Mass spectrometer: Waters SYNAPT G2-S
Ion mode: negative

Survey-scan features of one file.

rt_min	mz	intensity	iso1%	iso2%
1.16	59.016	1.4e2	-	-
1.16	218.007	1.1e2	-	-
1.24	223.029	1.3e2	-	-
1.26	232.976	1.4e2	-	-
1.26	223.031	9.2e1	-	-
1.28	116.975	1.3e2	-	-
1.29	59.017	1.5e2	-	-
1.30	82.957	1.8e2	-	-
1.31	218.007	1.6e2	-	-
1.32	232.926	1.3e2	-	-
1.32	201.027	1.2e2	-	-
1.34	59.017	9.2e1	-	-
1.36	174.994	1.2e2	-	-
1.38	218.006	1.1e2	-	-
1.39	145.053	8.3e1	-	-
1.41	116.976	1.1e2	-	-
1.42	233.155	5.4e1	-	-
1.46	232.924	1.6e2	-	-
1.46	218.006	1.4e2	-	-
1.50	154.951	1.4e2	-	-
1.52	116.976	1.1e2	-	-
1.53	232.977	1.8e2	-	-
1.53	218.006	9.8e1	-	-
1.54	183.068	9.8e1	-	-
1.54	232.926	1.2e2	-	-
1.60	82.957	1.6e2	-	-
1.60	116.975	1.7e2	-	-
1.62	172.961	1.6e2	-	-
1.64	410.980	1.4e2	-	-
1.66	142.023	1.8e2	-	-
1.66	255.237	1.3e2	-	-
1.66	574.982	1.2e2	-	-
1.67	218.008	1.6e2	-	-
1.67	116.976	1.3e2	-	-
1.69	284.266	1.7e2	-	-
1.72	116.975	1.6e2	-	-
1.72	284.267	1.5e2	-	-
1.73	172.960	1.6e2	-	-
1.75	174.995	1.8e2	-	-
1.75	232.975	1.7e2	-	-
1.76	218.007	1.6e2	-	-
1.78	173.015	1.7e2	-	-
1.83	232.926	1.6e2	-	-
1.83	223.029	1.3e2	-	-
1.84	201.027	1.0e2	-	-
1.87	174.996	1.4e2	-	-
1.87	218.008	1.2e2	-	-
1.90	116.976	1.2e2	-	-
1.95	218.008	1.6e2	-	-
1.95	82.957	1.4e2	-	-
1.95	145.054	1.5e2	-	-
1.98	223.027	1.2e2	-	-
1.99	208.937	1.5e2	-	-
2.04	183.068	7.6e1	-	-
2.05	178.052	9.8e1	-	-
2.06	218.008	1.2e2	-	-
2.06	84.954	8.4e1	-	-
2.06	173.017	9.4e1	-	-
2.07	201.029	1.0e2	-	-
2.07	283.270	1.7e2	-	-
2.08	232.978	1.4e2	-	-
2.11	116.975	1.6e2	-	-
2.12	59.017	8.5e1	-	-
2.13	173.016	1.2e2	-	-
2.14	174.997	1.5e2	-	-
2.15	223.030	1.2e2	-	-
2.15	116.976	1.4e2	-	-
2.16	284.268	1.4e2	-	-
2.17	154.953	7.3e1	-	-
2.18	178.053	1.2e2	-	-
2.26	223.030	9.0e1	-	-
2.27	59.017	1.2e2	-	-
2.28	174.994	8.7e1	-	-
2.29	193.038	6.2e1	-	-
2.32	183.068	7.9e1	-	-
2.33	208.937	8.2e1	-	-
2.34	59.017	1.7e2	-	-
2.37	173.015	1.6e2	-	-
2.39	116.975	1.6e2	-	-
2.41	183.069	1.0e2	-	-
2.42	82.958	1.8e2	-	-
2.44	174.994	9.4e1	-	-
2.47	232.977	1.7e2	-	-
2.50	154.950	1.7e2	-	-
2.55	201.028	1.6e2	-	-
2.56	265.075	1.1e2	-	-
2.57	223.029	1.2e2	-	-
2.58	147.069	7.9e1	-	-
2.58	201.029	8.2e1	-	-
2.59	232.926	1.8e2	-	-
2.60	218.009	1.7e2	-	-
2.60	59.017	1.2e2	-	-
2.61	82.957	1.6e2	-	-
2.61	971.651	7.5e1	-	-
2.64	173.015	1.2e2	-	-
2.64	116.976	9.2e1	-	-
2.65	174.995	1.8e2	-	-
2.65	223.030	1.4e2	-	-
2.65	232.976	9.0e1	-	-
2.73	256.236	1.0e2	-	-
2.74	84.954	1.1e2	-	-
2.78	59.017	1.4e2	-	-
2.81	183.068	1.4e2	-	-
2.86	218.005	1.3e2	-	-
2.88	284.265	1.4e2	-	-
2.93	232.977	1.1e2	-	-
2.97	284.266	1.1e2	-	-
2.98	183.069	1.1e2	-	-
3.02	232.976	1.3e2	-	-
3.02	59.016	1.8e2	-	-
3.03	116.975	1.6e2	-	-
3.03	178.053	1.4e2	-	-
3.03	84.954	8.9e1	-	-
3.03	92.931	1.0e2	-	-
3.05	208.937	1.2e2	-	-
3.06	237.125	8.0e1	-	-
3.09	232.925	1.8e2	-	-
3.12	59.016	1.4e2	-	-
3.13	183.067	1.4e2	-	-
3.14	232.975	1.3e2	-	-
3.15	218.008	1.6e2	-	-
3.18	226.063	1.3e2	-	-
3.18	226.054	1.2e2	-	-
3.20	218.006	1.3e2	-	-
3.21	174.995	1.0e2	-	-
3.21	172.960	1.6e2	-	-
3.23	232.974	1.1e2	-	-
3.25	232.925	1.5e2	-	-
3.26	172.959	1.7e2	-	-
3.26	284.265	1.6e2	-	-
3.28	218.008	1.5e2	-	-
3.29	183.068	1.6e2	-	-
3.30	232.976	1.1e2	-	-
3.35	232.926	1.5e2	-	-
3.37	183.069	6.2e1	-	-
3.37	201.028	8.3e1	-	-
3.39	59.017	1.4e2	-	-
3.47	84.955	1.3e2	-	-
3.49	232.927	1.4e2	-	-
3.49	183.069	1.0e2	-	-
3.50	201.028	1.3e2	-	-
3.51	187.099	8.9e1	-	-
3.52	173.016	1.6e2	-	-
3.53	59.017	1.5e2	-	-
3.57	173.016	1.5e2	-	-
3.58	223.029	1.3e2	-	-
3.59	116.975	1.5e2	-	-
3.59	208.937	8.6e1	-	-
3.60	59.017	1.6e2	-	-
3.60	82.957	1.8e2	-	-
3.61	218.007	1.8e2	-	-
3.61	201.027	1.1e2	-	-
3.66	255.231	1.3e2	-	-
3.67	232.977	1.4e2	-	-
3.67	116.975	8.7e1	-	-
3.67	218.006	1.5e2	-	-
3.69	284.267	1.2e2	-	-
3.70	218.009	1.4e2	-	-
3.71	223.031	1.4e2	-	-
3.73	116.976	1.6e2	-	-
3.74	59.017	1.2e2	-	-
3.79	183.068	1.0e2	-	-
3.85	174.995	1.0e2	-	-
3.86	92.931	8.3e1	-	-
3.88	59.017	1.8e2	-	-
3.89	201.026	1.7e2	-	-
3.91	232.927	1.8e2	-	-
3.92	173.015	1.0e2	-	-
3.96	208.935	8.0e1	-	-
4.00	174.994	1.3e2	-	-
4.01	223.030	7.9e1	-	-
4.01	232.929	1.7e2	-	-
4.02	284.266	1.2e2	-	-
4.06	232.927	1.6e2	-	-
4.06	59.017	1.4e2	-	-
4.07	232.975	1.1e2	-	-
4.08	223.029	1.3e2	-	-
4.08	173.016	1.1e2	-	-
4.09	174.994	7.5e1	-	-
4.12	116.975	1.8e2	-	-
4.12	232.978	1.6e2	-	-
4.12	218.008	1.5e2	-	-
4.18	218.008	1.2e2	-	-
4.19	154.951	1.8e2	-	-
4.19	208.936	1.1e2	-	-
4.20	232.975	1.2e2	-	-
4.24	183.068	1.3e2	-	-
4.25	174.995	1.1e2	-	-
4.26	232.976	1.6e2	-	-
4.26	223.031	1.5e2	-	-
4.29	172.960	1.6e2	-	-
4.31	174.994	1.3e2	-	-
4.31	154.949	1.6e2	-	-
4.32	116.976	1.7e2	-	-
4.32	218.008	1.4e2	-	-
4.35	145.055	1.2e2	-	-
4.39	116.975	1.4e2	-	-
4.45	232.977	1.3e2	-	-
4.46	218.007	1.2e2	-	-
4.47	232.925	1.7e2	-	-
